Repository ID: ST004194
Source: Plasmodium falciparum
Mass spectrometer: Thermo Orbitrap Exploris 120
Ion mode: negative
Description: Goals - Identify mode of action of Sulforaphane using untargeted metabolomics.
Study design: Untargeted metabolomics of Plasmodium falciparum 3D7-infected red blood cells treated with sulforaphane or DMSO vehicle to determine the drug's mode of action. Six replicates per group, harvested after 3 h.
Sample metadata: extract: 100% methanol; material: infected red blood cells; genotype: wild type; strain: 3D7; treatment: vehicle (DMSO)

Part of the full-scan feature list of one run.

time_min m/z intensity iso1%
8.69 203.067 8.3e4 -
8.69 130.091 8.2e4 -
8.69 897.366 7.9e4 -
8.69 381.203 7.4e4 -
8.69 139.007 6.8e4 -
8.69 946.359 6.8e4 -
8.70 265.050 2.4e5 -
8.70 784.150 2.2e5 27
8.70 708.260 1.4e5 -
8.70 313.078 7.7e4 -
8.70 179.989 7.5e4 -
8.70 238.128 6.5e4 -
8.72 411.057 3.1e5 -
8.72 426.135 1.7e5 -
8.72 659.268 1.1e5 -
8.72 101.734 1.1e5 -
8.72 293.049 7.1e4 -
8.72 463.198 7.0e4 -
8.72 831.359 6.5e4 -
8.73 238.108 2.2e5 -
8.73 399.250 1.6e5 29
8.73 675.267 1.2e5 39
8.73 127.076 1.2e5 -
8.73 91.030 1.1e5 -
8.73 316.151 1.0e5 -
8.73 534.235 9.0e4 -
8.73 389.270 6.5e4 -
8.75 170.997 1.4e5 -
8.75 598.381 1.0e5 47
8.75 107.934 8.2e4 -
8.75 137.036 6.2e4 -
8.76 157.051 1.4e5 -
8.76 371.157 6.9e4 -
8.78 226.164 4.2e5 -
8.78 391.285 1.0e5 -
8.78 260.077 6.3e4 -
8.79 144.030 3.4e5 -
8.79 105.936 1.7e5 -
8.79 299.066 6.7e4 -
8.79 82.030 6.3e4 -
8.81 126.020 1.8e5 -
8.81 164.035 1.3e5 -
8.82 983.720 6.4e4 -
8.84 589.328 1.4e5 -
8.84 201.077 8.4e4 -
8.84 663.426 7.0e4 37
8.84 140.072 6.7e4 -
8.85 136.040 9.2e4 -
8.85 571.269 8.8e4 -
8.85 567.271 7.9e4 -
8.87 757.552 5.5e5 44
8.87 969.705 1.4e5 83
8.87 596.367 1.0e5 29
8.87 329.124 7.8e4 -
8.87 771.568 7.0e4 -
8.89 171.066 7.0e5 -
8.89 233.078 3.7e5 10
8.89 713.474 3.3e5 -
8.89 547.317 3.2e5 -
8.89 623.403 2.6e5 -
8.89 437.168 2.4e5 -
8.89 593.323 2.0e5 -
8.89 892.406 1.4e5 43
8.89 81.059 1.0e5 -
8.89 119.035 8.9e4 -
8.89 531.255 7.8e4 -
8.90 591.344 3.2e5 30
8.90 377.142 2.3e5 -
8.90 279.099 1.2e5 -
8.92 116.929 3.7e5 -
8.92 795.433 2.6e5 42
8.92 194.906 2.4e5 -
8.92 717.485 1.3e5 43
8.92 600.380 8.7e4 -
8.92 219.099 7.8e4 -
8.92 227.104 7.4e4 -
8.92 488.272 7.1e4 -
8.92 353.158 6.4e4 -
8.93 176.002 2.7e5 -
8.93 955.689 2.1e5 62
8.93 490.306 2.1e5 -
8.93 679.504 1.7e5 -
8.93 714.478 1.4e5 -
8.93 189.088 1.1e5 -
8.93 168.050 1.1e5 -
8.93 745.515 9.0e4 59
8.93 445.699 8.4e4 -
8.93 362.136 8.1e4 -
8.93 265.148 7.8e4 -
8.93 624.406 7.4e4 -
8.93 533.253 7.1e4 -
8.93 189.077 6.3e4 -
8.95 308.057 1.4e5 -
8.95 98.025 1.3e5 -
8.95 715.470 1.2e5 38
8.95 618.391 8.3e4 -
8.95 637.430 8.0e4 -
8.95 193.035 6.6e4 -
8.95 667.440 6.4e4 42
8.95 594.326 6.4e4 -
8.96 423.152 7.0e4 -
8.96 355.098 7.0e4 -
8.96 855.365 6.6e4 -
8.98 129.092 6.7e4 -
8.99 513.211 2.1e5 27
8.99 534.197 1.4e5 26
8.99 179.056 1.0e5 -
8.99 232.083 9.2e4 -
8.99 186.096 8.2e4 -
8.99 820.571 7.0e4 -
9.02 332.146 8.1e5 14
9.02 473.311 8.9e4 -
9.02 625.259 7.6e4 -
9.05 225.065 1.7e5 -
9.05 444.210 1.0e5 -
9.07 414.170 4.0e5 21
9.07 134.895 6.7e4 -
9.10 392.126 7.0e4 -
9.12 577.328 4.1e5 29
9.13 215.104 5.9e5 11
9.13 803.497 9.5e4 51
9.13 426.192 6.9e4 -
9.15 124.991 1.5e5 -
9.15 514.357 9.3e4 -
9.16 808.119 3.0e5 30
9.18 93.020 7.4e4 -
9.19 742.499 4.6e5 19
9.19 718.305 1.1e5 55
9.21 403.555 2.1e5 -
9.21 82.278 2.1e5 -
9.21 242.078 7.0e4 -
9.21 258.182 6.6e4 -
9.22 130.087 8.0e5 -
9.22 260.089 1.3e5 -
9.25 484.164 7.1e4 -
9.28 161.914 4.3e5 -
9.28 245.895 3.8e5 -
9.28 356.171 2.0e5 19
9.28 244.897 7.9e4 -
9.30 448.230 8.1e5 22
9.30 288.156 2.1e5 15
9.30 209.949 1.6e5 -
9.31 82.389 7.7e4 -
9.33 146.966 2.6e5 -
9.33 316.082 1.9e5 -
9.33 274.079 6.8e4 -
9.36 251.032 1.5e5 -
9.37 514.344 1.6e5 33
9.39 514.350 2.3e5 24
9.39 338.064 8.2e4 -
9.39 444.199 6.2e4 -
9.42 283.078 1.6e5 -
9.44 462.246 2.1e5 -
9.45 225.099 3.3e5 12
9.47 128.072 3.1e5 -
9.47 122.976 2.6e5 -
9.47 143.915 1.8e5 -
9.47 587.231 7.2e4 -
9.48 130.087 5.6e5 -
9.48 194.906 3.7e5 -
9.48 134.895 1.6e5 -
9.48 357.141 7.9e4 -
9.50 235.076 8.8e4 -
9.53 359.157 7.5e4 -
9.54 175.072 1.8e5 -
9.56 211.084 4.8e5 11
9.56 464.174 4.4e5 -
9.57 689.428 6.0e5 37
9.57 955.689 2.3e5 60
9.57 276.109 1.8e5 14
9.57 399.250 1.6e5 27
9.57 915.596 1.2e5 46
9.57 239.071 1.0e5 -
9.60 130.087 4.8e5 -
9.60 245.114 3.3e5 -
9.60 611.403 1.2e5 38
9.60 189.077 8.5e4 -
9.60 185.082 7.2e4 -
9.62 251.115 2.0e5 -
9.62 224.056 1.6e5 -
9.62 715.470 1.6e5 -
9.62 969.705 1.5e5 69
9.62 206.047 1.3e5 -
9.62 172.958 1.3e5 -
9.62 235.121 8.0e4 -
9.62 983.720 7.2e4 61
9.62 75.278 6.8e4 -
9.62 771.568 6.7e4 -
9.62 227.092 6.6e4 -
9.62 203.092 6.6e4 -
9.63 757.552 5.7e5 46
9.63 177.040 5.2e5 -
9.63 547.317 2.8e5 -
9.63 623.333 1.7e5 -
9.63 330.061 1.6e5 -
9.63 378.098 1.4e5 -
9.63 465.177 9.9e4 -
9.63 592.347 9.0e4 -
9.65 159.066 6.7e4 -
9.66 713.474 4.3e5 -
9.66 668.333 7.7e4 -
9.68 205.083 3.1e5 -
9.68 531.255 8.3e4 -
9.70 731.528 1.8e5 -
9.70 801.481 1.4e5 -
9.70 389.168 1.3e5 -
9.70 81.059 9.5e4 -
9.70 145.062 8.7e4 -
9.70 533.253 8.3e4 -
9.71 572.080 9.2e4 -
9.73 164.035 1.5e5 -
9.73 745.544 1.5e5 -
9.73 241.094 8.3e4 -
9.74 116.928 4.2e5 -
9.74 149.045 4.1e5 -
9.74 714.478 1.7e5 -
9.74 745.514 1.2e5 -
9.74 759.559 6.4e4 -
9.76 795.433 3.0e5 46
9.76 591.343 3.0e5 -
9.76 587.231 9.6e4 -
9.76 567.271 9.2e4 -
9.76 485.159 7.1e4 -
9.76 577.318 7.1e4 -
9.76 718.488 7.0e4 -
9.77 200.056 1.1e5 -
9.77 150.042 1.1e5 -
9.77 337.104 1.0e5 -
9.77 166.984 8.5e4 -
9.79 744.540 6.2e5 -
9.79 165.041 3.0e5 -
9.79 490.306 2.4e5 -
9.79 140.072 7.1e4 -
9.79 802.484 6.7e4 -
9.80 589.328 1.1e5 -
9.82 302.136 7.5e4 -
9.83 105.019 2.0e5 -
9.85 624.337 7.1e4 -
9.85 368.157 7.1e4 -
9.85 93.020 6.5e4 -
9.86 87.009 3.8e5 -
9.86 932.594 2.0e5 -
9.86 444.246 9.2e4 -
9.86 707.430 9.0e4 -
9.88 255.082 1.8e5 -
9.88 442.130 9.1e4 -
9.89 529.162 7.5e5 19
9.89 254.090 3.7e5 -
9.89 321.049 2.3e5 12
9.89 594.326 2.1e5 -
9.89 630.380 2.0e5 21
9.89 236.077 2.0e5 -
9.89 208.052 7.9e4 -
9.91 931.591 3.9e5 -
9.91 275.068 3.8e5 -
9.91 316.115 8.6e4 -
9.91 427.051 7.9e4 -
9.91 351.063 7.7e4 -
9.91 933.597 6.6e4 -
9.91 315.061 6.5e4 -
9.92 209.060 4.1e5 -
9.92 507.180 2.1e5 24
9.94 122.976 7.9e5 -
9.94 593.323 6.8e5 -
9.94 629.377 5.4e5 -
9.94 90.971 6.5e4 -
9.96 245.043 7.9e5 -
9.96 632.173 1.2e5 -
9.97 916.196 1.5e5 40
9.97 199.001 8.5e4 -
9.99 855.546 7.6e4 -
10.02 122.976 7.0e5 -
10.02 111.020 1.3e5 -
10.02 288.055 1.0e5 -
10.02 509.217 7.8e4 -
10.02 697.380 7.0e4 -
10.02 938.178 6.4e4 -
10.03 140.986 4.8e5 -
10.03 129.019 2.1e5 -
10.05 179.056 7.1e5 -
10.05 456.142 1.3e5 -
10.05 637.208 1.2e5 -
10.05 307.041 9.9e4 -
10.06 796.436 1.6e5 -
10.06 571.270 1.4e5 -
10.06 647.243 1.2e5 -
10.06 485.160 9.1e4 -
10.06 135.971 6.3e4 -
10.08 364.118 2.5e5 20
10.08 819.491 9.0e4 -
10.09 202.049 3.9e5 -
10.09 306.048 2.3e5 -
10.09 487.252 1.3e5 -
10.11 232.094 2.1e5 -
10.11 354.032 1.5e5 -
10.11 229.083 1.4e5 -
10.11 413.136 1.0e5 -
10.11 175.061 8.6e4 -
10.11 163.040 8.1e4 -
10.11 663.086 6.9e4 -
10.11 93.020 6.8e4 -
10.12 383.122 3.1e5 17
10.12 602.243 8.1e4 -
10.14 632.404 3.1e5 41
10.14 686.100 2.3e5 26
10.14 858.571 1.8e5 49
10.14 331.555 8.1e4 -
10.14 399.096 7.7e4 -
10.15 587.366 2.7e5 35
10.15 516.231 1.4e5 29
10.15 616.375 1.2e5 -
10.15 73.792 1.2e5 -
10.15 245.114 1.2e5 -
10.15 467.152 9.6e4 -
10.15 594.211 7.4e4 -
10.17 332.110 6.3e4 -
10.18 338.004 9.8e4 -
10.18 268.105 9.7e4 -
10.18 367.094 8.1e4 -
10.20 865.159 1.6e5 44
10.20 288.120 1.0e5 -
10.22 164.039 5.8e5 -
10.22 244.167 3.0e5 14
10.22 631.393 2.8e5 -
10.22 358.209 2.3e5 -
10.22 630.274 2.2e5 23
10.22 167.021 6.8e4 -
10.22 674.101 6.7e4 -
10.23 191.056 5.0e5 10
10.23 459.257 3.8e5 19
10.23 843.176 3.1e5 40
10.23 318.077 7.2e4 -
10.23 93.020 7.0e4 -
10.23 549.112 6.5e4 -
10.23 857.561 6.4e4 -
10.25 303.083 2.2e5 -
10.25 191.020 1.8e5 -
10.26 245.078 5.2e5 10
10.26 228.099 3.7e5 10
10.26 273.073 6.8e4 -
10.28 557.144 2.5e5 24
10.28 228.051 1.6e5 -
10.28 827.149 1.1e5 -
10.28 359.119 9.4e4 -
10.29 122.976 6.4e5 -
10.29 73.568 5.7e5 -
10.29 424.033 2.6e5 -
10.31 798.393 2.3e5 37
10.31 1031.147 1.2e5 -
10.31 637.152 9.5e4 -
10.31 624.247 6.4e4 -
10.32 693.119 4.8e5 24
10.32 368.038 2.0e5 -
10.32 275.054 1.5e5 -
10.32 526.119 1.5e5 -
10.32 347.053 1.3e5 -
10.32 457.248 1.1e5 -
10.32 444.033 1.1e5 -
10.32 471.263 7.9e4 -
10.32 888.271 7.0e4 50
10.32 891.209 6.4e4 -
10.34 445.981 3.7e5 -
10.34 195.906 1.7e5 -
10.34 278.981 9.8e4 -
10.35 115.004 2.5e5 -
10.35 767.646 2.1e5 34
10.35 549.296 1.1e5 -
10.37 835.634 2.1e5 73
10.37 348.060 1.2e5 -
10.37 1001.855 9.1e4 -
10.37 941.178 6.4e4 101
10.38 994.659 6.3e5 15
10.38 1005.649 1.5e5 -
10.38 211.001 8.4e4 -
10.38 601.078 7.1e4 -
10.40 662.604 3.3e5 -
10.40 995.160 2.5e5 -
10.40 73.679 2.0e5 -
10.40 558.065 9.9e4 -
10.40 653.140 6.5e4 -
10.41 1001.354 9.1e4 48
10.41 718.059 7.1e4 -
10.43 1004.647 3.2e5 80
10.43 760.079 2.3e5 -
10.43 110.407 7.8e4 -
10.44 662.139 1.2e5 24
10.46 777.014 1.1e5 -
10.46 888.772 7.8e4 -
10.46 932.633 6.7e4 56
10.49 684.085 5.7e5 25
10.49 165.041 5.5e5 -
10.49 873.190 4.0e5 37
10.49 143.035 1.6e5 -
10.49 489.240 1.2e5 -
10.49 842.166 7.0e4 -
10.49 1012.633 6.3e4 -
10.51 774.481 8.1e4 -
10.52 562.036 2.6e5 19
10.52 768.148 1.4e5 -
10.52 248.033 1.0e5 -
